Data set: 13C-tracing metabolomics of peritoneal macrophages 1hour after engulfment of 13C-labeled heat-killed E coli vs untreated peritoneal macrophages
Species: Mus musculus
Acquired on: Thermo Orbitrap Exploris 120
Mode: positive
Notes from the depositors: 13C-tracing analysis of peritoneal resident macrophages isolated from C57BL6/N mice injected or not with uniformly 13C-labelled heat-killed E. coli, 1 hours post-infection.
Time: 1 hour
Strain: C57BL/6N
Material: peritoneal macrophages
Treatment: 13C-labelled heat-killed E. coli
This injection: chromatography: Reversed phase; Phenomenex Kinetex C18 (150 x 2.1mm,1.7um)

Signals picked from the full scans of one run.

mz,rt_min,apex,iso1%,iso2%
89.507,0.87,2.9e6,-,-
89.507,0.88,3.1e6,-,-
98.512,0.89,7.2e6,-,-
110.020,0.89,1.6e6,-,-
90.526,0.90,3.1e6,-,-
99.513,0.93,1.4e6,-,-
89.507,0.96,3.3e6,-,-
98.512,0.96,7.4e6,-,-
110.020,0.97,1.9e6,-,-
89.507,0.98,3.4e6,-,-
110.020,0.98,1.9e6,-,-
99.512,0.98,1.5e6,-,-
89.507,0.99,3.2e6,-,-
98.512,1.01,7.3e6,0,-
99.512,1.01,1.5e6,-,-
89.507,1.01,3.4e6,-,-
89.507,1.02,3.5e6,-,-
98.512,1.03,7.5e6,-,-
110.020,1.04,2.0e6,-,-
89.507,1.07,3.5e6,-,-
98.512,1.07,7.7e6,-,-
90.526,1.07,3.3e6,-,-
110.020,1.08,1.9e6,-,-
98.512,1.09,7.2e6,-,-
89.507,1.10,3.2e6,-,-
99.512,1.10,1.4e6,-,-
89.507,1.11,3.4e6,-,-
110.020,1.11,1.8e6,-,-
110.020,1.14,1.8e6,-,-
89.507,1.14,3.6e6,-,-
99.512,1.14,1.4e6,-,-
89.507,1.16,3.4e6,-,-
90.526,1.16,3.3e6,-,-
98.512,1.17,7.4e6,-,-
89.507,1.18,3.4e6,-,-
110.020,1.18,1.8e6,-,-
98.512,1.18,7.4e6,-,-
89.507,1.20,3.1e6,-,-
89.507,1.22,3.2e6,-,-
98.512,1.23,7.1e6,0,-
99.513,1.23,1.3e6,-,-
98.512,1.24,7.2e6,0,-
89.507,1.27,3.3e6,-,-
90.526,1.27,3.3e6,-,-
98.512,1.28,7.0e6,-,-
90.526,1.28,3.2e6,-,-
98.512,1.29,7.6e6,-,-
99.513,1.30,1.3e6,-,-
89.507,1.30,3.3e6,-,-
90.526,1.32,3.3e6,-,-
98.512,1.32,7.0e6,-,-
98.512,1.33,7.4e6,-,-
110.020,1.34,1.6e6,-,-
89.507,1.35,3.3e6,-,-
90.526,1.35,3.1e6,-,-
90.526,1.36,3.2e6,-,-
99.513,1.37,1.3e6,-,-
90.526,1.38,3.3e6,-,-
158.961,1.39,2.4e6,-,-
89.507,1.39,3.4e6,-,-
99.513,1.39,1.3e6,-,-
110.020,1.41,1.7e6,-,-
98.512,1.42,7.4e6,-,-
110.020,1.47,1.6e6,-,-
90.526,1.48,3.0e6,-,-
89.507,1.49,3.2e6,-,-
89.507,1.50,3.3e6,-,-
89.507,1.54,3.3e6,-,-
110.020,1.55,1.5e6,-,-
89.507,1.56,3.0e6,-,-
90.526,1.56,2.7e6,-,-
89.507,1.57,3.2e6,-,-
90.526,1.59,2.7e6,-,-
110.020,1.60,1.6e6,-,-
99.512,1.62,1.3e6,-,-
89.507,1.62,3.2e6,-,-
110.020,1.65,2.0e6,-,-
98.512,1.67,7.1e6,-,-
110.020,1.68,2.6e6,-,-
98.512,1.69,8.7e6,-,-
90.526,1.69,2.9e6,-,-
660.773,1.69,2.8e6,-,-
660.916,1.69,2.6e6,-,-
770.734,1.69,2.4e6,-,-
770.567,1.69,2.0e6,109,-
660.630,1.69,2.0e6,-,-
661.060,1.69,1.6e6,-,-
771.068,1.69,1.6e6,-,-
794.413,1.69,1.3e6,-,-
89.507,1.69,3.9e6,-,-
681.069,1.69,1.7e6,-,-
681.212,1.69,1.5e6,-,-
89.507,1.71,3.3e6,-,-
267.134,1.71,1.5e6,15,-
146.118,1.71,1.5e6,-,-
110.020,1.71,3.8e6,-,-
205.097,1.71,3.0e6,12,-
188.071,1.71,2.5e6,10,-
231.170,1.72,5.3e6,11,-
269.095,1.72,4.4e6,13,-
263.142,1.73,3.1e6,11,-
265.155,1.74,1.4e6,14,-
98.512,1.74,8.1e6,-,-
89.507,1.74,3.6e6,-,-
329.150,1.74,1.6e6,18,-
245.186,1.75,6.4e6,13,-
114.092,1.75,3.7e6,7,-
279.170,1.76,6.5e6,16,-
110.020,1.76,7.9e6,-,-
89.507,1.77,4.8e6,-,-
111.020,1.77,2.1e6,-,-
171.099,1.79,1.7e6,7,-
98.512,1.79,1.1e7,-,-
98.512,1.80,1.1e7,-,-
102.034,1.80,2.2e6,-,-
218.211,1.80,1.3e6,13,-
213.142,1.80,1.3e6,11,-
110.020,1.81,1.1e7,-,-
89.507,1.81,5.1e6,-,-
353.117,1.82,1.7e6,15,-
110.020,1.83,1.3e7,-,-
113.964,1.84,2.5e6,2,-
98.512,1.84,1.1e7,-,-
115.076,1.84,1.5e6,6,-
98.512,1.87,1.1e7,-,-
89.507,1.87,5.8e6,-,-
110.020,1.88,1.6e7,-,-
154.990,1.88,3.1e6,-,-
182.985,1.88,2.6e6,5,-
89.507,1.88,5.9e6,-,-
127.112,1.88,3.1e6,8,-
109.101,1.89,7.0e6,9,-
110.522,1.89,1.4e6,-,-
522.356,1.91,1.7e6,28,-
167.216,1.91,4.3e6,-,-
333.425,1.92,3.4e6,-,-
335.106,1.92,1.9e6,16,4
482.324,1.93,1.9e6,25,-
274.274,1.93,6.1e6,16,-
427.267,1.94,8.8e6,22,3
387.274,1.94,2.3e6,20,-
405.285,1.94,1.9e6,23,-
112.018,1.94,1.8e6,-,-
111.020,1.95,4.4e6,-,-
403.233,1.95,1.6e6,-,-
496.340,1.96,2.8e6,27,4
98.512,1.97,7.5e6,-,-
246.152,1.98,2.9e6,11,5
343.295,1.98,1.4e6,21,-
331.248,2.00,6.8e6,18,2
353.230,2.00,3.9e6,20,-
295.227,2.00,3.0e6,18,-
313.237,2.00,1.5e6,19,-
427.267,2.00,4.9e6,24,3
405.285,2.00,2.1e6,22,-
343.286,2.01,4.1e6,43,-
522.356,2.01,2.1e6,29,3
110.020,2.02,8.9e6,-,-
253.264,2.02,1.4e6,17,-
300.290,2.02,1.1e7,19,2
703.575,2.02,1.0e7,43,-
282.279,2.02,3.0e6,19,-
731.607,2.02,2.0e6,46,10
372.311,2.03,2.3e6,24,-
228.196,2.03,1.6e6,13,-
706.539,2.03,1.5e6,45,-
85.076,2.03,1.5e6,-,-
213.146,2.04,1.6e6,12,-
163.112,2.05,4.5e6,13,-
83.061,2.06,1.7e6,-,-
466.329,2.06,2.1e6,26,3
353.230,2.06,6.3e6,19,2
331.248,2.06,5.3e6,20,2
448.342,2.06,2.1e6,28,-
295.227,2.06,2.0e6,18,-
813.685,2.06,1.9e6,-,-
313.237,2.06,1.3e6,20,-
300.290,2.07,4.0e6,26,25
85.076,2.07,3.2e6,-,-
732.555,2.09,3.5e6,46,-
718.575,2.09,2.0e6,-,-
158.154,2.10,2.0e7,10,-
85.076,2.10,3.2e6,-,-
286.310,2.10,3.2e6,20,9
83.061,2.10,2.4e6,-,-
113.071,2.10,1.5e6,-,-
415.212,2.11,2.4e7,26,4
400.342,2.11,1.3e7,24,3
432.238,2.11,1.3e7,27,4
460.270,2.11,2.9e6,27,5
437.194,2.12,1.1e7,27,4
458.254,2.12,1.6e6,28,-
85.076,2.13,2.9e6,-,-
426.358,2.13,6.8e6,26,4
408.293,2.13,2.8e6,25,5
485.818,2.13,1.7e6,50,-
483.340,2.13,1.6e6,44,-
463.805,2.14,2.1e6,55,-
441.792,2.14,2.6e6,47,-
439.314,2.14,1.8e6,46,-
461.327,2.14,1.7e6,56,-
179.107,2.15,6.3e6,13,-
758.570,2.15,2.1e6,51,-
413.287,2.15,1.8e6,25,-
419.778,2.15,2.3e6,44,-
816.568,2.15,1.5e6,48,12
772.542,2.15,2.7e6,40,13
777.498,2.15,1.8e6,39,10
284.331,2.15,1.6e6,20,-
809.589,2.15,1.3e6,-,-
326.378,2.16,7.5e6,22,3
728.516,2.16,4.7e6,40,8
733.472,2.16,2.9e6,38,10
734.570,2.16,2.5e6,46,-
704.523,2.16,2.1e6,42,-
684.490,2.16,5.7e6,37,8
689.445,2.16,4.1e6,41,9
645.419,2.17,5.7e6,36,7
596.437,2.17,7.8e6,33,7
760.586,2.17,7.5e6,47,-
640.464,2.17,7.3e6,35,8
783.572,2.17,1.5e6,-,-
601.393,2.18,6.5e6,30,7
808.585,2.18,2.4e6,-,-
552.411,2.18,7.6e6,32,6
557.366,2.18,6.3e6,30,5
85.076,2.18,6.1e6,-,-
83.061,2.18,4.5e6,-,-
113.071,2.18,1.5e6,-,-
124.087,2.18,1.4e6,-,-
110.071,2.18,1.3e6,-,-
508.385,2.19,7.2e6,27,5
513.340,2.19,5.6e6,27,5
464.358,2.19,5.6e6,26,4
469.314,2.19,5.0e6,25,4
420.332,2.19,3.8e6,24,3
425.287,2.19,2.8e6,25,-
376.306,2.19,1.8e6,20,-
381.261,2.19,1.7e6,21,-
307.188,2.20,1.5e6,15,-
83.061,2.20,4.3e6,-,-
167.070,2.21,8.2e6,9,-
299.258,2.21,2.0e6,20,-
502.293,2.21,1.4e6,27,4
195.102,2.22,3.1e7,11,1
110.020,2.23,5.5e6,-,-
370.355,2.23,4.2e6,14,-
428.373,2.24,4.6e6,28,3
83.061,2.24,3.0e6,3,-
110.020,2.24,5.0e6,-,-
369.352,2.25,1.4e7,-,-
430.389,2.25,1.8e6,24,-
786.601,2.25,3.7e6,49,-
782.569,2.25,3.0e6,-,-
98.512,2.26,2.7e6,-,-
110.020,2.27,5.5e6,-,-
83.061,2.29,3.4e6,-,-
267.172,2.29,1.4e6,17,-
235.169,2.30,1.3e6,17,-
110.020,2.31,4.4e6,-,-
85.076,2.32,3.0e6,-,-
306.264,2.33,1.7e6,17,-
399.251,2.34,5.2e6,19,2
421.233,2.34,4.4e6,18,-
144.982,2.34,1.9e6,-,-
85.076,2.35,4.7e6,-,-
83.061,2.35,4.6e6,-,-
85.076,2.38,2.8e6,-,-
83.061,2.38,2.1e6,8,-
99.056,2.39,2.1e6,-,-
124.087,2.39,2.1e6,-,-
87.092,2.39,2.0e6,-,-
128.118,2.39,1.8e6,-,-
113.071,2.39,1.8e6,-,-
110.071,2.39,1.7e6,-,-
126.103,2.39,1.4e6,-,-
81.045,2.40,3.6e6,-,-
768.554,2.43,1.4e6,-,-
85.076,2.44,4.3e6,-,-
425.215,2.45,2.2e6,21,-
74.096,2.45,1.6e6,-,-
85.076,2.46,2.9e6,-,-
85.076,2.50,4.1e6,-,-
83.061,2.50,3.3e6,-,-
85.076,2.53,3.4e6,-,-
83.061,2.53,2.7e6,-,-
81.045,2.55,3.0e6,-,-
124.087,2.56,1.5e6,-,-
85.076,2.58,5.3e6,-,-
128.118,2.58,1.3e6,-,-
83.061,2.59,5.5e6,-,-
87.092,2.59,1.7e6,-,-
124.087,2.59,1.7e6,-,-
99.056,2.59,1.5e6,-,-
110.071,2.59,1.5e6,-,-
126.103,2.59,1.3e6,-,-
424.363,2.59,1.9e6,24,-
429.319,2.60,2.9e6,24,3
385.293,2.61,3.0e6,21,3
380.337,2.61,2.3e6,20,2
341.266,2.61,1.6e6,19,2
338.342,2.62,1.9e6,24,3
85.076,2.62,3.8e6,5,-
83.061,2.62,3.0e6,4,-
124.087,2.63,1.5e6,6,-
87.092,2.63,1.5e6,-,-
128.118,2.63,1.3e6,6,-
99.056,2.63,1.3e6,-,-
83.061,2.65,5.0e6,-,-
81.045,2.65,3.4e6,-,-
99.056,2.65,1.5e6,-,-
124.087,2.65,1.5e6,-,-
341.266,2.66,1.3e6,19,-
110.020,2.66,3.5e6,-,-
83.061,2.67,2.7e6,-,-
111.020,2.68,1.5e6,-,-
110.020,2.69,4.0e6,-,-
85.076,2.69,3.0e6,-,-
81.045,2.69,2.8e6,-,-
83.061,2.70,2.6e6,-,-
98.512,2.70,1.8e6,-,-
81.045,2.71,3.1e6,-,-
343.286,2.73,3.7e6,-,-
83.061,2.74,5.1e6,-,-
124.087,2.74,1.4e6,-,-
110.071,2.74,1.3e6,-,-
399.308,2.75,2.4e6,21,-
394.353,2.75,1.6e6,23,3
83.061,2.76,2.9e6,-,-
355.282,2.76,2.5e6,19,-
343.787,2.76,1.6e6,-,-
87.092,2.78,1.4e6,-,-
128.118,2.78,1.3e6,-,-
124.087,2.79,1.9e6,5,-
99.056,2.79,1.6e6,-,-
110.020,2.80,1.8e6,-,-
724.528,2.87,2.5e6,47,-
85.076,2.87,6.2e6,3,-
83.061,2.87,4.2e6,3,-
81.045,2.87,3.2e6,-,-
124.087,2.87,1.4e6,5,-
87.092,2.87,1.3e6,-,-
256.264,2.88,2.9e6,16,2
102.128,2.88,2.3e6,-,-
110.020,2.91,1.6e6,-,-
83.061,2.95,3.7e6,-,-
81.045,2.96,3.3e6,-,-
99.055,2.96,1.3e6,-,-
110.020,2.98,2.0e6,-,-
83.061,2.99,1.7e6,-,-
85.076,3.01,5.3e6,-,-
83.061,3.01,3.6e6,-,-
81.045,3.01,2.7e6,-,-
782.568,3.08,7.5e6,48,10
808.583,3.08,3.8e6,49,-
81.045,3.08,3.3e6,-,-
83.061,3.08,2.8e6,3,-
756.552,3.08,2.0e6,50,-
725.557,3.08,2.0e6,41,9
685.436,3.08,1.9e6,41,10
102.128,3.09,2.3e6,-,-
85.076,3.10,3.6e6,-,-
81.045,3.10,3.1e6,-,-
85.076,3.13,3.3e6,-,-
110.020,3.14,1.8e6,-,-
102.128,3.15,2.5e6,-,-
83.061,3.16,2.4e6,-,-
85.076,3.19,3.6e6,-,-
85.076,3.21,3.1e6,-,-
110.020,3.24,1.8e6,-,-
85.076,3.25,4.4e6,-,-
83.061,3.25,2.8e6,-,-
81.045,3.25,2.8e6,-,-
144.982,3.27,2.9e6,-,-
85.076,3.31,3.9e6,-,-
81.045,3.31,3.1e6,-,-
83.061,3.31,2.4e6,-,-
102.128,3.33,2.4e6,-,-
85.076,3.36,5.3e6,-,-
87.092,3.36,1.3e6,-,-
102.128,3.38,2.6e6,-,-
110.020,3.38,1.8e6,-,-
110.020,3.40,2.0e6,-,-
128.118,3.40,1.6e6,7,-
81.045,3.41,3.1e6,-,-
87.092,3.41,1.5e6,-,-
124.087,3.41,1.4e6,-,-
85.076,3.41,6.1e6,-,-
81.045,3.44,2.8e6,-,-
83.061,3.44,2.4e6,-,-
85.076,3.45,5.1e6,3,-
87.092,3.45,1.4e6,-,-
537.395,3.46,1.2e7,34,-
81.045,3.46,3.7e6,-,-
102.128,3.47,2.5e6,-,-
130.159,3.47,2.9e6,-,-
532.440,3.47,1.5e6,35,-
85.076,3.49,6.6e6,3,-
87.092,3.49,1.8e6,-,-
128.118,3.49,1.5e6,6,-
